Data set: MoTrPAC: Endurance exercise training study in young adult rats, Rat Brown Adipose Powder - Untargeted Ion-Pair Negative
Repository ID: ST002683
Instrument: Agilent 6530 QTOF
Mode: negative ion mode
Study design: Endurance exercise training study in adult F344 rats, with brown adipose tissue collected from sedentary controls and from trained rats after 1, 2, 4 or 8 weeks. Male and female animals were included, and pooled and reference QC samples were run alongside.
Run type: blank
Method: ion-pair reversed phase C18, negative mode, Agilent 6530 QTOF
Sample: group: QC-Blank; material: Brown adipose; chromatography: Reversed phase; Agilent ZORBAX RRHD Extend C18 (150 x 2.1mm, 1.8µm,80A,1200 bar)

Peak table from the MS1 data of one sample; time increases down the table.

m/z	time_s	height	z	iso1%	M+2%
269.014	397	1.6e3	-	-	-
349.050	397	1.5e3	-	-	-
351.970	397	1.4e3	-	-	-
291.989	397	1.4e3	-	-	-
116.972	398	3.5e3	-	-	-
96.970	398	3.5e3	-	-	-
645.046	398	2.9e3	-	-	-
391.068	398	1.9e3	-	-	-
591.074	398	1.6e3	-	-	-
530.989	398	1.4e3	-	-	-
748.946	398	1.3e3	-	-	-
487.058	399	4.4e3	-	-	-
385.044	399	3.0e3	-	-	-
651.062	399	3.0e3	-	-	-
465.036	399	2.9e3	-	-	-
433.142	399	2.5e3	-	-	-
682.946	399	2.4e3	-	-	-
263.035	399	2.4e3	-	-	-
402.971	399	2.2e3	-	-	-
321.018	399	2.1e3	-	-	-
421.023	399	2.0e3	-	-	-
621.024	399	1.9e3	-	-	-
384.148	399	1.9e3	-	-	-
302.918	399	1.8e3	-	-	-
727.051	399	1.8e3	-	-	-
427.036	399	1.8e3	-	-	-
498.927	399	1.6e3	-	-	-
509.072	399	1.4e3	-	-	-
688.962	399	1.3e3	-	-	-
569.060	400	4.3e3	1	27	-
309.062	400	3.5e3	-	-	-
533.089	400	3.3e3	-	-	-
485.022	400	3.2e3	-	-	-
627.041	400	2.8e3	-	-	-
426.994	400	2.6e3	-	-	-
563.040	400	2.2e3	-	-	-
227.059	400	1.9e3	-	-	-
591.130	400	1.8e3	-	-	-
403.018	400	1.8e3	-	-	-
161.890	400	1.7e3	-	-	-
521.053	400	1.6e3	-	-	-
431.053	400	1.4e3	-	-	-
703.030	400	1.4e3	-	-	-
303.045	401	2.0e3	-	-	-
503.024	401	1.7e3	-	-	-
509.039	401	1.7e3	-	-	-
471.010	401	1.5e3	-	-	-
513.055	401	1.3e3	-	-	-
804.952	401	1.3e3	-	-	-
734.899	401	1.3e3	-	-	-
442.970	402	4.1e3	-	-	-
142.020	402	2.4e3	-	-	-
185.043	402	2.2e3	-	-	-
716.930	402	2.1e3	-	-	-
238.969	402	1.9e3	-	-	-
660.918	402	1.9e3	-	-	-
103.041	402	1.3e3	-	-	-
375.995	402	1.3e3	-	-	-
429.015	403	4.3e3	-	-	-
524.970	403	4.0e3	-	-	-
545.012	403	2.6e3	-	-	-
396.876	403	2.3e3	-	-	-
300.983	403	2.2e3	-	-	-
526.957	403	2.1e3	-	-	-
648.965	403	2.1e3	-	-	-
424.997	403	1.9e3	-	-	-
686.972	403	1.7e3	-	-	-
119.036	403	1.7e3	-	-	-
581.985	403	1.6e3	-	-	-
378.948	403	1.5e3	-	-	-
462.924	403	1.5e3	-	-	-
500.107	403	1.4e3	-	-	-
231.979	403	1.4e3	-	-	-
506.004	404	4.1e3	-	-	-
640.947	404	3.8e3	-	-	-
408.983	404	3.4e3	-	-	-
296.901	404	3.2e3	-	-	-
722.949	404	2.8e3	-	-	-
202.988	404	2.4e3	-	-	-
670.980	404	2.1e3	-	-	-
212.946	404	2.1e3	-	-	-
354.944	404	1.7e3	-	-	-
588.883	404	1.7e3	-	-	-
742.915	404	1.6e3	-	-	-
514.957	404	1.5e3	-	-	-
638.890	404	1.5e3	-	-	-
478.965	404	1.5e3	-	-	-
694.902	404	1.5e3	-	-	-
556.890	404	1.3e3	-	-	-
558.953	405	3.8e3	-	-	-
664.962	405	3.4e3	-	-	-
476.957	405	3.2e3	-	-	-
542.930	405	2.2e3	-	-	-
554.879	405	2.0e3	-	-	-
740.923	405	1.9e3	-	-	-
356.965	405	1.9e3	-	-	-
385.015	405	1.9e3	-	-	-
432.955	405	1.8e3	-	-	-
532.974	405	1.7e3	-	-	-
384.922	405	1.7e3	-	-	-
674.942	405	1.7e3	-	-	-
210.925	405	1.7e3	-	-	-
650.937	405	1.5e3	-	-	-
600.951	406	4.3e3	1	30	39
436.947	406	4.1e3	-	-	-
458.965	406	4.0e3	-	-	-
412.928	406	2.8e3	-	-	-
326.982	406	2.7e3	-	-	-
698.941	406	2.7e3	-	-	-
341.999	406	2.5e3	-	-	-
646.959	406	2.4e3	-	-	-
502.937	406	2.3e3	-	-	-
512.914	406	1.9e3	-	-	-
718.910	406	1.9e3	-	-	-
762.954	406	1.5e3	-	-	-
720.915	406	1.4e3	-	-	-
198.931	406	1.4e3	-	-	-
764.936	406	1.3e3	-	-	-
536.914	407	3.1e3	-	-	-
534.925	407	2.9e3	1	37	-
500.958	407	2.6e3	-	-	-
624.947	407	2.5e3	-	-	-
564.971	407	2.3e3	-	-	-
572.988	407	2.1e3	-	-	-
490.157	407	2.0e3	-	-	-
192.960	407	2.0e3	-	-	-
614.976	407	1.9e3	-	-	-
360.963	407	1.8e3	-	-	-
373.010	407	1.7e3	-	-	-
543.006	407	1.7e3	-	-	-
532.918	407	1.7e3	-	-	-
594.914	407	1.6e3	-	-	-
528.908	407	1.4e3	-	-	-
586.943	407	1.4e3	-	-	-
630.866	407	1.3e3	-	-	-
362.979	407	1.3e3	-	-	-
736.882	407	1.3e3	-	-	-
358.961	408	3.1e3	-	-	-
484.973	408	2.9e3	1	35	76
560.942	408	2.5e3	-	-	-
376.924	408	2.4e3	-	-	-
438.969	408	2.4e3	-	-	-
456.935	408	2.1e3	-	-	-
261.029	408	2.1e3	-	-	-
276.940	408	2.0e3	-	-	-
566.975	408	1.9e3	-	-	-
538.933	408	1.6e3	-	-	-
559.949	408	1.5e3	-	-	-
410.932	408	1.5e3	-	-	-
582.960	409	4.2e3	-	-	-
616.939	409	3.7e3	-	-	-
378.906	409	3.3e3	-	-	-
460.917	409	2.6e3	-	-	-
592.940	409	2.5e3	-	-	-
578.915	409	2.1e3	-	-	-
520.960	409	1.9e3	-	-	-
724.939	409	1.7e3	-	-	-
570.910	409	1.7e3	-	-	-
666.939	409	1.6e3	-	-	-
404.971	409	1.4e3	-	-	-
752.981	409	1.4e3	-	-	-
632.949	409	1.3e3	-	-	-
734.901	409	1.3e3	-	-	-
616.932	410	3.3e3	-	-	-
700.927	410	2.9e3	-	-	-
374.929	410	2.8e3	-	-	-
636.891	410	2.1e3	-	-	-
706.953	410	2.0e3	-	-	-
133.924	410	1.7e3	-	-	-
444.969	410	1.6e3	-	-	-
478.879	410	1.6e3	-	-	-
212.924	410	1.5e3	-	-	-
590.960	410	1.4e3	-	-	-
494.931	411	3.7e3	-	-	-
399.985	411	2.4e3	-	-	-
523.975	411	2.2e3	-	-	-
746.963	411	2.2e3	-	-	-
702.905	411	1.5e3	-	-	-
641.945	411	1.5e3	-	-	-
557.974	411	1.4e3	-	-	-
551.031	411	1.4e3	-	-	-
684.921	411	1.4e3	-	-	-
806.937	411	1.3e3	-	-	-
352.949	412	3.4e3	-	-	-
466.972	412	2.0e3	-	-	-
542.939	412	1.6e3	-	-	-
554.887	412	1.5e3	-	-	-
314.873	412	1.4e3	-	-	-
426.025	412	1.3e3	-	-	-
626.926	412	1.3e3	-	-	-
194.959	413	1.9e3	-	-	-
541.975	413	1.9e3	-	-	-
402.977	413	1.6e3	-	-	-
599.957	414	1.8e3	-	-	-
288.934	414	1.4e3	-	-	-
620.903	414	1.4e3	-	-	-
420.893	414	1.3e3	-	-	-
368.917	414	1.3e3	-	-	-
336.973	414	1.3e3	-	-	-
642.933	415	1.7e3	-	-	-
602.950	415	1.6e3	-	-	-
210.929	416	2.6e3	-	-	-
402.969	416	2.0e3	-	-	-
385.019	416	1.8e3	-	-	-
502.955	416	1.8e3	-	-	-
740.940	416	1.7e3	-	-	-
601.941	416	1.7e3	-	-	-
388.911	416	1.4e3	-	-	-
525.953	417	2.0e3	-	-	-
581.990	417	1.8e3	-	-	-
410.935	417	1.7e3	-	-	-
644.990	417	1.7e3	-	-	-
543.937	417	1.6e3	-	-	-
500.104	417	1.6e3	-	-	-
426.982	417	1.5e3	-	-	-
619.913	417	1.4e3	-	-	-
536.921	418	2.2e3	-	-	-
512.922	418	1.8e3	-	-	-
486.964	418	1.3e3	-	-	-
617.922	418	1.3e3	-	-	-
296.901	419	2.9e3	-	-	-
448.998	419	1.9e3	-	-	-
492.947	419	1.8e3	-	-	-
470.032	419	1.5e3	-	-	-
475.972	419	1.5e3	-	-	-
119.947	420	2.6e3	-	-	-
666.944	420	1.4e3	-	-	-
396.972	420	1.3e3	-	-	-
566.970	421	1.8e3	-	-	-
435.952	421	1.7e3	-	-	-
594.924	421	1.7e3	-	-	-
610.915	421	1.3e3	-	-	-
478.881	421	1.3e3	-	-	-
419.953	422	2.6e3	-	-	-
560.942	422	1.6e3	-	-	-
676.921	422	1.5e3	-	-	-
360.968	422	1.5e3	-	-	-
300.010	423	3.6e3	-	-	-
410.930	423	1.3e3	-	-	-
537.909	423	1.3e3	-	-	-
510.941	424	2.7e3	-	-	-
450.923	424	2.3e3	-	-	-
552.912	424	1.8e3	-	-	-
646.967	424	1.7e3	-	-	-
478.979	424	1.7e3	-	-	-
596.958	424	1.4e3	-	-	-
384.922	424	1.4e3	-	-	-
565.953	424	1.4e3	-	-	-
201.906	425	2.2e3	-	-	-
682.950	425	2.2e3	-	-	-
500.952	425	1.9e3	-	-	-
428.943	425	1.8e3	-	-	-
762.960	425	1.6e3	-	-	-
614.970	425	1.4e3	-	-	-
404.971	425	1.3e3	-	-	-
656.953	426	1.9e3	-	-	-
541.971	426	1.6e3	-	-	-
431.050	426	1.4e3	-	-	-
740.915	426	1.3e3	-	-	-
676.909	426	1.3e3	-	-	-
394.962	427	2.3e3	-	-	-
634.917	427	2.1e3	-	-	-
550.890	427	1.3e3	-	-	-
632.882	427	1.3e3	-	-	-
467.021	428	2.5e3	-	-	-
549.964	428	1.8e3	-	-	-
566.963	428	1.6e3	-	-	-
270.943	428	1.5e3	-	-	-
284.992	428	1.5e3	-	-	-
239.947	428	1.3e3	-	-	-
261.966	428	1.3e3	-	-	-
589.979	429	2.8e3	-	-	-
606.971	429	2.5e3	-	-	-
519.938	429	2.5e3	-	-	-
698.941	429	2.1e3	-	-	-
625.949	429	2.0e3	-	-	-
443.950	429	1.9e3	-	-	-
568.950	429	1.6e3	-	-	-
629.994	429	1.5e3	-	-	-
620.913	429	1.5e3	-	-	-
502.896	429	1.4e3	-	-	-
219.007	429	1.4e3	-	-	-
764.947	429	1.4e3	-	-	-
504.925	429	1.3e3	-	-	-
370.934	430	2.7e3	-	-	-
127.002	430	1.9e3	-	-	-
500.959	430	1.9e3	-	-	-
520.958	430	1.8e3	-	-	-
577.934	430	1.5e3	-	-	-
416.936	430	1.4e3	-	-	-
368.921	430	1.3e3	-	-	-
492.950	431	1.8e3	-	-	-
495.925	431	1.7e3	-	-	-
804.951	431	1.5e3	-	-	-
648.967	431	1.5e3	-	-	-
477.951	431	1.4e3	-	-	-
377.967	431	1.3e3	-	-	-
175.963	431	1.3e3	-	-	-
492.942	432	2.8e3	-	-	-
592.947	432	2.2e3	-	-	-
455.012	432	2.1e3	-	-	-
634.932	432	2.1e3	-	-	-
536.915	432	2.0e3	-	-	-
580.923	432	1.5e3	-	-	-
602.937	432	1.5e3	-	-	-
665.965	432	1.4e3	-	-	-
576.936	433	4.0e3	-	-	-
686.974	433	1.9e3	-	-	-
506.999	433	1.8e3	-	-	-
542.951	433	1.6e3	-	-	-
486.972	434	1.8e3	-	-	-
437.932	434	1.6e3	-	-	-
549.020	434	1.6e3	-	-	-
792.997	434	1.6e3	-	-	-
385.959	434	1.5e3	-	-	-
623.977	434	1.5e3	-	-	-
671.981	434	1.4e3	-	-	-
461.941	434	1.3e3	-	-	-
680.961	435	4.1e3	-	-	-
558.962	435	2.9e3	-	-	-
592.942	435	2.3e3	-	-	-
460.911	435	2.1e3	-	-	-
724.941	435	1.5e3	-	-	-
416.930	435	1.5e3	-	-	-
322.968	435	1.4e3	-	-	-
634.885	435	1.4e3	-	-	-
780.957	435	1.3e3	-	-	-
554.877	435	1.3e3	-	-	-
523.976	435	1.3e3	-	-	-
550.957	435	1.3e3	-	-	-
441.035	436	1.6e3	-	-	-
265.010	436	1.3e3	-	-	-
352.949	437	2.4e3	-	-	-
235.979	437	2.1e3	-	-	-
566.974	437	1.9e3	-	-	-
192.960	437	1.7e3	-	-	-
306.027	437	1.7e3	-	-	-
560.947	437	1.6e3	-	-	-
301.009	437	1.5e3	-	-	-
577.927	437	1.4e3	-	-	-
418.960	437	1.3e3	-	-	-
349.050	437	1.3e3	-	-	-
728.958	437	1.3e3	-	-	-
173.014	438	2.5e3	-	-	-
624.945	438	1.7e3	-	-	-
744.990	438	1.4e3	-	-	-
782.929	438	1.3e3	-	-	-
419.956	439	2.2e3	-	-	-
388.030	439	2.2e3	-	-	-
485.958	439	2.0e3	-	-	-
543.006	439	1.7e3	-	-	-
579.910	439	1.4e3	-	-	-
307.999	439	1.3e3	-	-	-
470.031	439	1.3e3	-	-	-
401.959	440	2.6e3	-	-	-
583.958	440	2.2e3	-	-	-
402.974	440	1.6e3	-	-	-
435.956	440	1.5e3	-	-	-
652.911	440	1.3e3	-	-	-
483.963	441	3.3e3	-	-	-
543.944	441	1.9e3	-	-	-
520.948	441	1.7e3	-	-	-
501.959	442	3.1e3	-	-	-
700.927	442	2.5e3	-	-	-
583.962	442	2.4e3	-	-	-
565.962	442	2.2e3	-	-	-
786.978	442	1.8e3	-	-	-
513.991	442	1.8e3	-	-	-
477.946	442	1.4e3	-	-	-
220.995	443	1.9e3	-	-	-
644.990	443	1.7e3	-	-	-
504.935	443	1.5e3	-	-	-
619.905	443	1.4e3	-	-	-
293.176	443	1.4e3	-	-	-
339.000	443	1.4e3	-	-	-
496.932	443	1.3e3	-	-	-
239.946	443	1.3e3	-	-	-
536.923	444	2.0e3	-	-	-
674.944	444	1.6e3	-	-	-
428.946	444	1.6e3	-	-	-
261.966	444	1.4e3	-	-	-
828.966	444	1.4e3	-	-	-
263.013	444	1.4e3	-	-	-
458.967	445	2.6e3	-	-	-
682.956	445	2.2e3	-	-	-
532.924	445	2.1e3	-	-	-
631.966	445	1.9e3	-	-	-
179.963	445	1.7e3	-	-	-
427.016	445	1.3e3	-	-	-
337.953	445	1.3e3	-	-	-
602.946	445	1.3e3	-	-	-
607.954	446	1.9e3	-	-	-
627.016	446	1.9e3	-	-	-
740.931	446	1.8e3	-	-	-
706.947	446	1.7e3	-	-	-
468.964	446	1.6e3	-	-	-
643.926	446	1.5e3	-	-	-
577.933	446	1.4e3	-	-	-
595.993	446	1.3e3	-	-	-
215.922	447	3.5e3	-	-	-
